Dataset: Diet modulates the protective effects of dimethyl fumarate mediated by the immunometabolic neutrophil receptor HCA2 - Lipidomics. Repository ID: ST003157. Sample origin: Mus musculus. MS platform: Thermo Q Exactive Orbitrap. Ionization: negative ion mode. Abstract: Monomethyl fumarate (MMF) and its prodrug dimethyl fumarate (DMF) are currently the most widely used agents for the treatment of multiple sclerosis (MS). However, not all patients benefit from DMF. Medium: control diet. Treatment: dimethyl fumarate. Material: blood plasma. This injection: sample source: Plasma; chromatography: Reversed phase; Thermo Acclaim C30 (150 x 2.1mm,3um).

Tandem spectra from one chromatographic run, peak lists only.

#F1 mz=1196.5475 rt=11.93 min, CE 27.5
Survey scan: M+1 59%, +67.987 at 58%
<peaks>
91.977[55]
112.987[100]
125.901[10]
180.975[19]
248.962[15]
427.312[12]
523.394[13]
788.155[13]
</peaks>

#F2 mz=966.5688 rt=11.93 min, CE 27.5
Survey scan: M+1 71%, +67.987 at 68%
<peaks>
71.106[11]
91.976[66]
112.987[100]
137.972[11]
280.196[14]
623.825[14]
675.843[13]
761.776[15]
765.807[13]
</peaks>

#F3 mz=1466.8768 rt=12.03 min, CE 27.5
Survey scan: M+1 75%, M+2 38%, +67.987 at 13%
<peaks>
178.138[31]
306.083[100]
345.325[22]
957.108[25]
1466.859[92]
</peaks>

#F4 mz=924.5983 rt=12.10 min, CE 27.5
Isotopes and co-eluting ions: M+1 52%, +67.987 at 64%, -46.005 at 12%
<peaks>
91.975[25]
112.987[100]
509.671[5]
552.799[5]
</peaks>

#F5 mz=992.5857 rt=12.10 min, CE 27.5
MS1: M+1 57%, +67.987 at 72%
<peaks>
84.991[5]
91.975[27]
91.980[7]
112.987[100]
311.378[7]
430.257[6]
617.975[7]
977.503[8]
</peaks>

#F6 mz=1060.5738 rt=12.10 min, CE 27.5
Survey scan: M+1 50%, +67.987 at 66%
<peaks>
75.249[6]
84.119[7]
91.976[39]
112.987[100]
145.617[7]
148.278[8]
163.398[7]
</peaks>

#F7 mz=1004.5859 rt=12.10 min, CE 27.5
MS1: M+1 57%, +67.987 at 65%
<peaks>
71.951[8]
73.963[8]
91.974[32]
112.987[100]
234.081[10]
337.401[9]
399.113[9]
419.950[9]
514.825[10]
874.556[10]
</peaks>

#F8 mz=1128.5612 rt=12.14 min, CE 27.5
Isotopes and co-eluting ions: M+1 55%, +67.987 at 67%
<peaks>
91.975[23]
112.987[100]
178.830[12]
269.033[12]
269.876[13]
695.011[15]
</peaks>

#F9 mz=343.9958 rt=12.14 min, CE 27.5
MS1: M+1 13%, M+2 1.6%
<peaks>
68.085[21]
69.994[23]
91.976[41]
256.016[68]
300.006[100]
343.994[57]
</peaks>

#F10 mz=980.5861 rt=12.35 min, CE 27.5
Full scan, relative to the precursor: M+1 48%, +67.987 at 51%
<peaks>
91.973[23]
101.912[9]
101.919[9]
112.987[100]
254.029[8]
254.807[9]
327.233[21]
478.413[9]
776.557[12]
</peaks>

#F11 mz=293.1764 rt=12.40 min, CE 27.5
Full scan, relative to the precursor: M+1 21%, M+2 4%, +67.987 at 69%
<peaks>
72.007[9]
91.975[92]
146.830[9]
193.161[22]
220.148[26]
221.155[83]
236.106[100]
249.188[14]
293.180[65]
</peaks>

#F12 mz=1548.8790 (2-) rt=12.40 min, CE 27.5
<peaks>
306.083[23]
328.065[15]
970.721[4]
1173.804[19]
1480.890[100]
1481.885[6]
1502.868[6]
</peaks>

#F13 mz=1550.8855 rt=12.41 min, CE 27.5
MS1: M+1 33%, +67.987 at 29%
<peaks>
303.233[36]
306.082[54]
307.087[19]
328.066[31]
329.068[12]
1175.814[15]
1335.860[13]
1480.873[17]
1481.899[34]
1482.891[100]
</peaks>

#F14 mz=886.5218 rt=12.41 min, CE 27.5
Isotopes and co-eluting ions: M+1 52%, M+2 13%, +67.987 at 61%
<peaks>
89.998[4]
91.976[17]
259.243[5]
262.011[5]
303.233[100]
341.667[4]
464.315[17]
601.414[5]
750.538[20]
862.693[5]
</peaks>

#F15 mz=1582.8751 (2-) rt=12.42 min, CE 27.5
<peaks>
306.083[35]
328.066[24]
885.393[11]
1173.802[23]
1174.780[9]
1480.888[100]
1481.884[64]
1482.902[16]
1524.843[19]
1907.290[12]
</peaks>

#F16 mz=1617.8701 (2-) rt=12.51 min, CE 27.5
<peaks>
306.084[35]
328.065[17]
750.551[8]
1173.811[13]
1174.799[28]
1480.903[36]
1481.883[100]
1526.907[9]
1741.709[11]
3216.756[9]
</peaks>

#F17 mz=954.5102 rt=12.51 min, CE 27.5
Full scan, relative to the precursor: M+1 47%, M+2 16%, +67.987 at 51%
<peaks>
91.977[59]
112.987[10]
162.955[11]
303.233[100]
424.494[11]
464.318[14]
480.985[9]
486.669[10]
750.546[40]
</peaks>

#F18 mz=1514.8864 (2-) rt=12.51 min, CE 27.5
<peaks>
306.084[29]
328.064[8]
380.006[8]
408.151[8]
418.314[8]
502.955[9]
764.699[10]
1222.616[13]
1480.894[100]
1481.892[62]
</peaks>

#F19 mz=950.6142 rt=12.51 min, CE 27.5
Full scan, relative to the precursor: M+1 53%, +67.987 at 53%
<peaks>
91.972[25]
91.979[36]
112.987[100]
140.066[13]
174.204[12]
263.828[12]
269.271[11]
384.057[13]
763.886[13]
</peaks>

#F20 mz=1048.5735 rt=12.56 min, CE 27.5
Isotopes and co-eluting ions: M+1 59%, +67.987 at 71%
<peaks>
91.972[25]
91.978[42]
112.987[100]
146.893[11]
322.320[12]
424.485[11]
514.395[12]
552.013[14]
899.777[14]
958.404[13]
</peaks>

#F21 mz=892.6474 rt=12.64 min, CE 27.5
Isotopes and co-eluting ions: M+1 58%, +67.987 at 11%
<peaks>
91.973[45]
151.835[11]
157.069[11]
168.872[10]
194.885[11]
303.234[100]
368.145[12]
546.394[24]
820.887[13]
</peaks>

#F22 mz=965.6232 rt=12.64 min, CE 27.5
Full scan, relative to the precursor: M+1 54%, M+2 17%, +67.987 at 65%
<peaks>
91.976[50]
112.987[100]
187.190[11]
769.620[12]
</peaks>

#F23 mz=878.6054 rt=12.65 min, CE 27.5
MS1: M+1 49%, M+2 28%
<peaks>
91.972[19]
91.978[25]
510.513[13]
741.806[12]
826.505[12]
878.603[100]
</peaks>

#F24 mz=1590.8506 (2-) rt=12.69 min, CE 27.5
<peaks>
306.084[26]
328.066[15]
769.620[10]
1003.517[7]
1147.796[25]
1280.376[7]
1454.875[100]
1455.886[9]
1476.859[7]
1498.850[12]
</peaks>

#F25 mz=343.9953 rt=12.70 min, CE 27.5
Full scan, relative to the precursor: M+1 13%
<peaks>
91.977[46]
256.014[26]
300.005[100]
343.996[89]
</peaks>

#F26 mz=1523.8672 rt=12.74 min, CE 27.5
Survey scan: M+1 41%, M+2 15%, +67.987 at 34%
<peaks>
113.026[11]
158.046[19]
306.083[77]
328.065[44]
716.557[10]
859.591[10]
1031.474[11]
1148.783[26]
1454.876[26]
1455.875[100]
</peaks>

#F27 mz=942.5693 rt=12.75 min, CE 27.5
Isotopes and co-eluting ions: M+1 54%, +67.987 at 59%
<peaks>
72.092[5]
91.975[50]
112.987[100]
200.143[6]
240.771[6]
311.092[6]
777.414[6]
</peaks>

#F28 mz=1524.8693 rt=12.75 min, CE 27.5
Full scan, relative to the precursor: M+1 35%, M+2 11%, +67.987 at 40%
<peaks>
243.660[20]
267.448[22]
301.412[20]
306.084[76]
307.087[21]
328.066[22]
436.286[24]
1149.786[43]
1215.640[26]
1456.880[100]
</peaks>

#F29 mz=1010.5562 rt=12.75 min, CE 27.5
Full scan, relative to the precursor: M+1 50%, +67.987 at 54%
<peaks>
91.975[34]
112.987[100]
180.975[8]
352.848[7]
</peaks>

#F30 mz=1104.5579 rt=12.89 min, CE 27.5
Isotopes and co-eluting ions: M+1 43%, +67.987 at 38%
<peaks>
91.976[40]
98.871[8]
112.987[100]
129.985[8]
180.974[22]
248.961[16]
630.905[10]
</peaks>

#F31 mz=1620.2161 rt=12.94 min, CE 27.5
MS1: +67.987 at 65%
<peaks>
259.984[4]
281.249[100]
282.253[22]
283.265[32]
284.268[8]
402.838[5]
712.817[7]
772.593[26]
773.589[20]
1037.138[7]
</peaks>

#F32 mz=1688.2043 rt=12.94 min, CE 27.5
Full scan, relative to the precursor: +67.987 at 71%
<peaks>
146.359[51]
281.249[77]
283.264[98]
370.914[90]
483.538[91]
484.373[74]
586.722[78]
588.682[79]
1058.077[100]
1370.882[94]
</peaks>

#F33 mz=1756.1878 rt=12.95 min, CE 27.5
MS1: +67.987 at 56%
<peaks>
221.806[73]
292.299[82]
334.215[74]
419.236[94]
494.946[79]
540.310[84]
566.596[94]
677.904[84]
1080.598[100]
1203.440[92]
</peaks>

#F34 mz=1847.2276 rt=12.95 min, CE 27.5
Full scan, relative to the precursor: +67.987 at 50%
<peaks>
168.950[60]
185.668[57]
264.960[60]
350.272[66]
533.137[75]
759.816[91]
1135.690[100]
1177.503[88]
1458.030[91]
1797.687[92]
</peaks>

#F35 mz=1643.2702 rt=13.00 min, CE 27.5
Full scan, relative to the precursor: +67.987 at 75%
<peaks>
168.044[14]
281.249[18]
283.263[4]
719.262[4]
795.639[100]
796.643[72]
961.278[4]
1063.689[5]
1089.891[5]
1257.837[5]
</peaks>

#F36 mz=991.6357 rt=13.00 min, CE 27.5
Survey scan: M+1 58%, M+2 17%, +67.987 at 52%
<peaks>
91.975[23]
112.987[100]
168.044[4]
180.974[3]
403.291[3]
646.496[3]
679.663[3]
795.635[17]
</peaks>

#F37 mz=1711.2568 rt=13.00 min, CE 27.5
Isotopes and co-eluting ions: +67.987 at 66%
<peaks>
131.090[13]
176.549[17]
284.564[18]
298.528[20]
331.696[22]
360.136[19]
557.965[23]
795.638[100]
796.647[87]
</peaks>

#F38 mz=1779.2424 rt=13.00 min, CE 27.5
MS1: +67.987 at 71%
<peaks>
178.627[19]
238.722[21]
266.425[25]
375.959[28]
424.785[29]
454.604[28]
795.641[100]
796.650[52]
828.472[34]
979.022[34]
</peaks>

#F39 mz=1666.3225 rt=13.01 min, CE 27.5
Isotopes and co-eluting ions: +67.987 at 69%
<peaks>
168.044[21]
299.125[8]
335.247[8]
507.807[10]
580.464[9]
795.640[100]
796.643[73]
1048.933[11]
1479.918[12]
1579.927[13]
</peaks>

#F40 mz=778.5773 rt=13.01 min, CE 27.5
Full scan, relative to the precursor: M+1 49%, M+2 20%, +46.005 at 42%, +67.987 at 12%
<peaks>
71.032[11]
91.973[54]
91.979[34]
128.892[11]
258.036[12]
317.075[14]
329.249[100]
466.326[18]
556.159[13]
</peaks>

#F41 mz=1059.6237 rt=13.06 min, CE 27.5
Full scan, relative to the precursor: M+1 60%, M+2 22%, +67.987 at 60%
<peaks>
91.975[16]
107.848[4]
112.987[100]
174.834[4]
180.974[11]
210.860[5]
270.992[4]
577.326[5]
741.193[4]
926.536[5]
</peaks>

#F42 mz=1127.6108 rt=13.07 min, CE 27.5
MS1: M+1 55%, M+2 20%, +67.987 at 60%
<peaks>
91.973[18]
91.979[11]
112.987[100]
171.085[7]
180.975[16]
210.988[5]
248.960[14]
700.699[8]
</peaks>

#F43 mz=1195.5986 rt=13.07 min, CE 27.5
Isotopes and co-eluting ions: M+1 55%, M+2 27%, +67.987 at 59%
<peaks>
91.975[59]
112.987[100]
169.186[10]
180.974[18]
248.960[26]
260.765[11]
281.188[9]
489.018[10]
720.902[11]
1006.258[12]
</peaks>

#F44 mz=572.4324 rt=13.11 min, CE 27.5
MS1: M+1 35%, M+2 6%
<peaks>
85.020[4]
91.976[13]
176.041[3]
233.155[4]
248.254[4]
251.317[4]
269.852[3]
289.230[3]
447.199[4]
572.432[100]
</peaks>

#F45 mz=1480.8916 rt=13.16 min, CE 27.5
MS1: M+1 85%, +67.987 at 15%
<peaks>
130.998[18]
135.978[18]
209.091[18]
306.084[100]
503.033[20]
854.577[24]
1173.792[23]
1175.308[24]
1178.494[21]
1480.879[76]
</peaks>

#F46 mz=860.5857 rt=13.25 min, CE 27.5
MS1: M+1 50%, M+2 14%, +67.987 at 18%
<peaks>
91.976[55]
279.232[13]
283.242[48]
283.268[17]
284.267[27]
307.264[65]
308.267[98]
309.271[35]
327.233[100]
550.354[17]
</peaks>

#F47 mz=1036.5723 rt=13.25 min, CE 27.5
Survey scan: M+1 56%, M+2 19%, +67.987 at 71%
<peaks>
91.976[36]
112.987[100]
116.120[7]
180.974[9]
192.239[7]
893.678[9]
</peaks>

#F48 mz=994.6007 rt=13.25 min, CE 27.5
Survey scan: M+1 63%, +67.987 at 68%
<peaks>
91.972[14]
91.978[25]
95.015[8]
112.987[100]
622.073[9]
</peaks>

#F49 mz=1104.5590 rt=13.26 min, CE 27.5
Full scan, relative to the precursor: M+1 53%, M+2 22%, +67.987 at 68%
<peaks>
91.973[28]
112.987[100]
178.942[9]
230.042[9]
233.151[10]
440.222[11]
489.705[10]
</peaks>

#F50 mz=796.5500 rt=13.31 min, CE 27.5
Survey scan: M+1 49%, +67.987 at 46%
<peaks>
57.896[4]
78.959[7]
91.972[9]
91.978[17]
168.044[15]
279.233[100]
306.822[4]
466.329[9]
677.013[5]
728.561[8]
</peaks>

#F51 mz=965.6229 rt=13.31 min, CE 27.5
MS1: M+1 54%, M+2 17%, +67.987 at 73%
<peaks>
91.974[18]
112.987[100]
225.092[6]
547.553[7]
577.215[6]
595.074[5]
724.711[7]
769.624[10]
</peaks>

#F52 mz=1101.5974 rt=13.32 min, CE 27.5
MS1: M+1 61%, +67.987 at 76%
<peaks>
91.973[18]
91.978[13]
100.083[10]
112.987[100]
117.039[12]
180.973[20]
269.794[12]
614.998[12]
651.463[12]
821.224[15]
</peaks>

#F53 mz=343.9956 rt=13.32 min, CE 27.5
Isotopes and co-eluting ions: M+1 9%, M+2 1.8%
<peaks>
91.975[55]
103.921[32]
117.131[21]
163.087[23]
245.997[27]
256.017[48]
258.255[23]
300.005[100]
330.410[26]
343.999[44]
</peaks>

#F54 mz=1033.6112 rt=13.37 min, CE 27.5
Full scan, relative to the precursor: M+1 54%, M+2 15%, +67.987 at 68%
<peaks>
79.995[9]
91.977[43]
112.987[100]
120.891[8]
122.958[9]
169.045[9]
180.974[9]
182.904[8]
627.572[9]
749.605[10]
</peaks>

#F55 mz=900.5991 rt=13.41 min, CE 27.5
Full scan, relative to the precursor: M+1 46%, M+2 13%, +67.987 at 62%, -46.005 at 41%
<peaks>
71.915[11]
91.972[22]
91.978[25]
112.987[100]
262.891[12]
269.706[11]
388.915[11]
405.132[10]
</peaks>

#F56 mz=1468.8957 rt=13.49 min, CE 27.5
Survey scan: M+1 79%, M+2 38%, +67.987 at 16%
<peaks>
231.923[33]
272.898[24]
306.083[95]
424.375[26]
690.079[26]
932.751[31]
1161.794[36]
1201.709[30]
1210.484[25]
1468.881[100]
</peaks>

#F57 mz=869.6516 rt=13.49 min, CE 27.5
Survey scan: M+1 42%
<peaks>
61.988[100]
91.975[40]
254.783[9]
359.296[29]
360.301[21]
589.711[9]
</peaks>

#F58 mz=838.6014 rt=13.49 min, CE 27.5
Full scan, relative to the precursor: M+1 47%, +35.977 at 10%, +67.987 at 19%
<peaks>
91.973[25]
116.075[11]
162.954[12]
163.089[11]
331.264[100]
670.951[14]
</peaks>

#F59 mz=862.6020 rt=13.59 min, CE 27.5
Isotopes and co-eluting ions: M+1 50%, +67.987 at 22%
<peaks>
91.974[88]
240.261[21]
283.244[33]
303.233[100]
327.233[75]
428.412[25]
463.316[21]
529.269[24]
776.535[23]
862.604[30]
</peaks>

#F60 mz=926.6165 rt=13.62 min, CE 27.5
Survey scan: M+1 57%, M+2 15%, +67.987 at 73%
<peaks>
64.973[9]
91.972[20]
91.978[20]
112.987[100]
266.162[12]
678.819[11]
713.023[11]
871.993[11]
902.771[15]
</peaks>

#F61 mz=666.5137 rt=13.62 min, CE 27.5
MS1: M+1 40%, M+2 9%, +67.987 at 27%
<peaks>
78.960[19]
91.977[30]
152.997[41]
169.909[8]
241.218[100]
288.293[34]
301.324[9]
377.212[17]
395.220[9]
420.833[7]
</peaks>

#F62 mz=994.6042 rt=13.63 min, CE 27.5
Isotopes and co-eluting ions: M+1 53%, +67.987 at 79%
<peaks>
91.974[48]
112.987[100]
116.951[11]
199.999[11]
347.710[12]
471.145[12]
616.384[13]
743.693[12]
898.570[13]
</peaks>

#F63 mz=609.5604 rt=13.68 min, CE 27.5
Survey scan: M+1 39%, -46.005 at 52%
<peaks>
91.976[100]
160.914[65]
176.092[72]
181.206[67]
364.094[81]
575.793[78]
</peaks>

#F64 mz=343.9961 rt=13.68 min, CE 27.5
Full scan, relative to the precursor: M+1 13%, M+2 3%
<peaks>
91.973[87]
91.979[68]
130.924[33]
134.923[30]
176.171[32]
186.986[40]
239.123[37]
241.752[30]
256.016[75]
300.004[100]
</peaks>

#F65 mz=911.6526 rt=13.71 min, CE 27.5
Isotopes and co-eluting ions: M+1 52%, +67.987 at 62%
<peaks>
91.972[17]
91.978[33]
112.987[100]
168.044[10]
173.896[9]
314.981[10]
360.244[11]
462.419[9]
699.517[9]
783.645[23]
</peaks>

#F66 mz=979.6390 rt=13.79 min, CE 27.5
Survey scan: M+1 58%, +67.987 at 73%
<peaks>
91.977[21]
101.902[6]
112.987[100]
416.401[7]
427.326[7]
558.129[7]
783.636[21]
</peaks>

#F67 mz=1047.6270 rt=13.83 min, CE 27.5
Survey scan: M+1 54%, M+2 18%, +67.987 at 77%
<peaks>
84.899[8]
91.972[16]
91.978[22]
112.987[100]
188.049[10]
236.803[9]
247.308[8]
362.121[10]
469.527[8]
</peaks>

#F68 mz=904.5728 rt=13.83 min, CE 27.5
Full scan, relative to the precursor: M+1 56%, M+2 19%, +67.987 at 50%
<peaks>
91.977[37]
188.943[10]
194.934[10]
303.233[100]
555.774[11]
722.350[10]
820.625[11]
</peaks>

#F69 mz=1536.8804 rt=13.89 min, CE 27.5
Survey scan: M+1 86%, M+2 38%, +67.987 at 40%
<peaks>
158.047[18]
163.218[8]
306.083[56]
328.065[32]
353.051[6]
796.661[6]
958.713[14]
1161.796[31]
1387.391[7]
1468.888[100]
</peaks>

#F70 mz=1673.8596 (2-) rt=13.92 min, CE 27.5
<peaks>
328.064[27]
566.218[16]
1269.595[22]
1346.807[22]
1468.871[22]
1469.892[100]
1785.453[19]
1835.622[20]
2624.581[25]
2777.736[28]
</peaks>

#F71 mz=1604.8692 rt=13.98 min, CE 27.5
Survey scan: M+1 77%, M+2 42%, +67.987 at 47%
<peaks>
195.488[15]
248.246[18]
306.082[45]
318.712[17]
376.948[20]
1161.792[25]
1250.798[25]
1400.605[25]
1468.882[100]
1575.021[26]
</peaks>

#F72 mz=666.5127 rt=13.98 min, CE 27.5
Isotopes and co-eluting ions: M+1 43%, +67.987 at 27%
<peaks>
78.960[15]
91.973[18]
91.979[10]
152.997[30]
241.218[100]
288.294[34]
360.972[7]
361.018[7]
377.210[16]
395.220[11]
</peaks>

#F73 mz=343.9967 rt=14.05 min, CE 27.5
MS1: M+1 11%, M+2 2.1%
<peaks>
56.068[19]
73.937[25]
91.974[91]
103.075[22]
182.815[23]
226.073[26]
256.015[39]
300.006[100]
311.756[31]
343.993[44]
</peaks>

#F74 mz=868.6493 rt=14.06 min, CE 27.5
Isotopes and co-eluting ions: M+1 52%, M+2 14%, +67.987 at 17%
<peaks>
70.002[9]
91.972[18]
91.978[22]
111.929[10]
169.871[10]
264.104[9]
301.031[9]
331.264[100]
494.358[23]
574.513[11]
</peaks>

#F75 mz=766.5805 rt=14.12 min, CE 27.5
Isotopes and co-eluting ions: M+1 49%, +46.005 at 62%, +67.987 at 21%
<peaks>
65.901[9]
65.904[10]
91.973[30]
91.979[22]
303.233[100]
313.058[11]
480.347[15]
501.359[13]
639.230[11]
</peaks>

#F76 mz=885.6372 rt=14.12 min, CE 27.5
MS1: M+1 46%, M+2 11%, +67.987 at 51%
<peaks>
91.973[26]
91.979[23]
112.987[100]
148.022[15]
164.004[14]
355.972[16]
439.853[16]
676.899[15]
786.895[15]
790.214[14]
</peaks>

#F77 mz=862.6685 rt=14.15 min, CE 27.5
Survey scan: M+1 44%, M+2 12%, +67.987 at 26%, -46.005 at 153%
<peaks>
91.975[100]
111.964[22]
147.107[24]
352.115[31]
365.235[24]
439.262[35]
525.198[26]
548.411[28]
</peaks>

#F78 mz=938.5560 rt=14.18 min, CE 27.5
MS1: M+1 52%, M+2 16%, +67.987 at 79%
<peaks>
91.976[41]
112.987[24]
259.902[10]
283.244[43]
327.233[100]
492.347[29]
802.578[19]
929.580[11]
</peaks>

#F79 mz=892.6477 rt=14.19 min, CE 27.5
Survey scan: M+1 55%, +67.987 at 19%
<peaks>
91.973[71]
91.979[25]
275.947[19]
283.243[74]
303.233[67]
327.234[100]
503.472[18]
521.332[19]
522.394[33]
645.339[20]
</peaks>

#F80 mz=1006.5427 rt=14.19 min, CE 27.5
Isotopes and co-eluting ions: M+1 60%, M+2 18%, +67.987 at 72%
<peaks>
91.975[64]
112.987[34]
283.244[53]
308.899[14]
327.233[100]
492.344[24]
654.573[15]
802.578[27]
837.084[14]
923.358[15]
</peaks>

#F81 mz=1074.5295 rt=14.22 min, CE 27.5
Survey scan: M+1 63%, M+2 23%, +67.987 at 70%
<peaks>
91.974[91]
112.987[47]
267.124[22]
283.243[43]
327.233[97]
492.349[33]
802.574[100]
881.742[24]
</peaks>

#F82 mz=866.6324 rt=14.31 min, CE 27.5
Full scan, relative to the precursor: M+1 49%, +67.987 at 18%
<peaks>
73.882[7]
91.974[35]
149.854[8]
303.233[100]
467.319[10]
520.374[14]
549.488[9]
610.596[8]
613.973[9]
</peaks>

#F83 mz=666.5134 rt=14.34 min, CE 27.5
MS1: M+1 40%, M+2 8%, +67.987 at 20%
<peaks>
78.959[20]
91.976[30]
152.997[42]
179.884[8]
241.217[100]
277.064[8]
288.293[47]
377.212[23]
395.222[9]
622.376[9]
</peaks>

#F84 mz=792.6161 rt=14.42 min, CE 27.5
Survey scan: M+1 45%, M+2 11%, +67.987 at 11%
<peaks>
58.037[5]
91.972[5]
91.977[14]
226.122[5]
255.233[100]
421.661[5]
476.356[6]
494.362[8]
560.475[5]
732.587[8]
</peaks>

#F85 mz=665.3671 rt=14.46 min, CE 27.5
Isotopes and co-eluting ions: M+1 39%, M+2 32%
<peaks>
91.972[8]
91.978[12]
241.219[6]
361.197[9]
403.207[6]
474.493[6]
529.463[12]
619.358[87]
621.376[100]
665.366[7]
</peaks>

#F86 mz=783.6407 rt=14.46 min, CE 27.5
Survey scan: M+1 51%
<peaks>
78.959[38]
91.972[21]
91.978[25]
168.044[98]
340.203[11]
783.638[100]
</peaks>

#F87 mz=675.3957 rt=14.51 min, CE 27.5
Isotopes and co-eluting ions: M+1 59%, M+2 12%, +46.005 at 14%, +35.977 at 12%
<peaks>
66.912[24]
81.995[21]
91.974[70]
323.724[23]
430.095[24]
529.465[100]
562.713[27]
585.398[75]
587.414[57]
631.402[79]
</peaks>

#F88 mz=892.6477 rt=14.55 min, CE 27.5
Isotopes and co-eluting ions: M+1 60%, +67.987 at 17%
<peaks>
91.973[73]
91.979[46]
126.160[21]
189.094[22]
280.247[29]
284.082[25]
307.357[22]
327.234[100]
</peaks>

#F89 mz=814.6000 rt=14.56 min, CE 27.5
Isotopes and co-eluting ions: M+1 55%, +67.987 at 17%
<peaks>
59.014[4]
89.025[3]
91.974[19]
101.026[7]
149.917[4]
279.233[100]
379.867[4]
606.583[10]
727.477[5]
814.589[7]
</peaks>

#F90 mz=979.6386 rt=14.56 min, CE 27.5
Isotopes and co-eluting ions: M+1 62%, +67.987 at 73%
<peaks>
91.977[39]
94.121[7]
112.987[100]
187.885[9]
200.215[8]
349.728[9]
569.014[10]
686.029[9]
783.634[21]
</peaks>

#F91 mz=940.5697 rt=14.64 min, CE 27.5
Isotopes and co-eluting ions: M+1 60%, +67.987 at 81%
<peaks>
91.972[25]
91.978[28]
112.987[14]
283.244[43]
303.233[34]
308.865[13]
327.234[100]
494.362[23]
769.611[14]
804.596[45]
</peaks>

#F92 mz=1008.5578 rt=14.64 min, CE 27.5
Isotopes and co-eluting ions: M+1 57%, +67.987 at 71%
<peaks>
91.976[100]
106.869[18]
112.987[51]
244.125[18]
283.245[36]
303.233[44]
327.235[83]
804.592[52]
856.545[19]
979.272[24]
</peaks>

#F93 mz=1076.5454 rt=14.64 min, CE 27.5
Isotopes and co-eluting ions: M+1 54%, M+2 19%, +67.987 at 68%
<peaks>
77.030[19]
91.972[52]
91.978[85]
98.124[19]
112.987[65]
284.333[22]
327.234[60]
332.707[25]
411.745[25]
804.590[100]
</peaks>

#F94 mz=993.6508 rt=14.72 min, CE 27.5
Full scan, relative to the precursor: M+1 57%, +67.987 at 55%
<peaks>
91.972[2]
91.978[5]
112.987[100]
168.044[3]
180.974[4]
797.655[18]
</peaks>

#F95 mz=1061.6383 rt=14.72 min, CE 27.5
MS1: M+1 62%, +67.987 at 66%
<peaks>
91.976[9]
112.987[100]
180.974[6]
767.684[2]
797.657[5]
</peaks>

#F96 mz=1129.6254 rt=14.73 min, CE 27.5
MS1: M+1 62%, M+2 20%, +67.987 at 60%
<peaks>
91.973[11]
91.979[6]
105.098[3]
112.987[100]
172.161[3]
180.974[19]
248.961[12]
306.678[3]
368.840[3]
544.865[3]
</peaks>

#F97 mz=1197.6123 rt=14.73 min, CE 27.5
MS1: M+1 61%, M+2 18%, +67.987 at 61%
<peaks>
91.976[31]
112.987[100]
180.974[17]
248.961[22]
267.896[8]
472.380[7]
533.979[7]
555.178[7]
776.485[9]
886.756[7]
</peaks>

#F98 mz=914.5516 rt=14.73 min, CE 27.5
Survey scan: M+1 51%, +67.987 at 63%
<peaks>
91.978[17]
300.794[6]
303.233[100]
426.775[8]
437.014[6]
492.343[11]
543.455[6]
778.572[12]
</peaks>

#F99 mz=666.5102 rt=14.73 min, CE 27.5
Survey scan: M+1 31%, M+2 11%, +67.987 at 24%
<peaks>
78.960[14]
91.972[17]
91.979[25]
151.156[8]
152.998[31]
163.034[8]
241.218[100]
288.293[40]
377.209[17]
413.824[8]
</peaks>

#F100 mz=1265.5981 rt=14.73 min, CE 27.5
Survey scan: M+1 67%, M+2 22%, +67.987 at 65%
<peaks>
91.972[45]
91.978[48]
112.987[100]
180.975[25]
212.082[16]
248.961[49]
397.220[14]
752.059[17]
786.773[14]
974.937[15]
</peaks>

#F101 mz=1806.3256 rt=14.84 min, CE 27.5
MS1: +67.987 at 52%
<peaks>
168.044[12]
180.975[11]
354.329[7]
534.483[8]
616.341[9]
797.655[100]
798.660[46]
</peaks>

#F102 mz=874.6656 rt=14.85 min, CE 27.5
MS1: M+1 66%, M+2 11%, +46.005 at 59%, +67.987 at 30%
<peaks>
61.988[100]
91.974[30]
177.016[6]
303.234[8]
313.147[6]
376.163[7]
643.113[7]
797.656[12]
</peaks>

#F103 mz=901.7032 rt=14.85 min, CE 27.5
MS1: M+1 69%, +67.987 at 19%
<peaks>
89.025[100]
91.974[53]
91.979[18]
168.044[23]
426.849[13]
496.075[12]
706.430[12]
750.823[14]
797.658[72]
825.285[13]
</peaks>

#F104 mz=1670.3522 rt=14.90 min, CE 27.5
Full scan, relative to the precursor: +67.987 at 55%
<peaks>
168.044[15]
797.655[100]
798.658[77]
798.811[2]
</peaks>

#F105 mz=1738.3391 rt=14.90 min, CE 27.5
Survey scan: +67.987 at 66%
<peaks>
168.044[6]
395.983[5]
460.970[5]
602.045[5]
710.666[5]
797.656[100]
798.659[63]
955.897[5]
1039.130[6]
1103.853[6]
</peaks>

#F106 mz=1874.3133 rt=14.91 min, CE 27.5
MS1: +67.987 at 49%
<peaks>
180.974[31]
287.078[19]
302.415[21]
326.630[18]
372.058[18]
532.267[19]
570.629[18]
797.658[100]
798.659[31]
829.164[19]
</peaks>

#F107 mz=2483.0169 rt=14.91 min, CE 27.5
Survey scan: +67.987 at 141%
<peaks>
170.708[4]
172.006[5]
204.323[5]
252.500[5]
266.163[6]
797.654[100]
798.663[17]
802.406[7]
</peaks>

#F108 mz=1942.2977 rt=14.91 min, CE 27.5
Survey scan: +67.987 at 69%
<peaks>
180.975[63]
217.899[30]
248.962[100]
300.991[29]
402.913[36]
753.599[36]
797.657[94]
798.659[60]
980.702[36]
987.849[43]
</peaks>

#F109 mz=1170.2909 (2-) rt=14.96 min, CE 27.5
<peaks>
272.536[88]
298.336[72]
300.890[72]
319.212[77]
385.585[72]
497.757[72]
582.871[82]
591.016[76]
673.242[84]
1918.701[100]
</peaks>

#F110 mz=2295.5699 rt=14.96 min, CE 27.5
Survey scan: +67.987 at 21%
<peaks>
306.083[69]
317.770[33]
611.544[35]
661.787[39]
699.966[40]
705.464[33]
842.873[43]
1296.550[41]
1482.905[100]
1831.928[45]
</peaks>

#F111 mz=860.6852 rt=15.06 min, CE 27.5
<peaks>
91.973[9]
168.044[18]
169.048[4]
281.248[5]
283.264[37]
309.280[100]
311.296[4]
508.337[4]
799.671[5]
800.667[45]
</peaks>

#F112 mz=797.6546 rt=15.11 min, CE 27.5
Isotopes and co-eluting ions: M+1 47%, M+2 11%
<peaks>
68.097[4]
78.959[27]
91.977[14]
109.883[4]
148.944[4]
154.864[4]
168.044[96]
647.911[5]
665.078[4]
797.654[100]
</peaks>

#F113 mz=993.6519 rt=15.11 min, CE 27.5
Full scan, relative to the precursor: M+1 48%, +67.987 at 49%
<peaks>
91.974[21]
112.987[100]
315.928[5]
328.235[5]
475.921[5]
571.202[6]
634.819[4]
797.655[17]
861.218[6]
</peaks>

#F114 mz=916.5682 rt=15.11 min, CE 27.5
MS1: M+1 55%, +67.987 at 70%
<peaks>
91.976[28]
119.157[5]
129.977[8]
303.233[100]
305.753[5]
459.907[6]
494.363[12]
700.219[6]
780.592[34]
</peaks>

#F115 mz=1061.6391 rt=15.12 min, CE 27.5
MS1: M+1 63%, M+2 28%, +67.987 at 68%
<peaks>
91.977[21]
112.987[100]
180.975[9]
233.063[7]
349.950[8]
407.821[7]
429.005[6]
522.193[7]
595.280[7]
1001.923[9]
</peaks>

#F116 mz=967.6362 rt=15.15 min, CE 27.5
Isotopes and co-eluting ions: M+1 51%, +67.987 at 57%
<peaks>
91.978[6]
112.987[100]
168.045[2]
180.975[5]
295.170[2]
771.634[17]
797.987[2]
938.937[2]
</peaks>

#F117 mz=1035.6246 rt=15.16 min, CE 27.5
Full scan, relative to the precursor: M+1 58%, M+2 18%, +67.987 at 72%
<peaks>
91.973[11]
91.979[6]
112.987[100]
121.025[3]
171.072[3]
180.974[8]
262.261[3]
574.501[3]
717.435[3]
771.634[5]
</peaks>

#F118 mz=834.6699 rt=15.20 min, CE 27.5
<peaks>
91.976[9]
168.044[8]
255.233[5]
283.232[4]
283.264[100]
508.341[4]
772.642[2]
774.647[20]
</peaks>
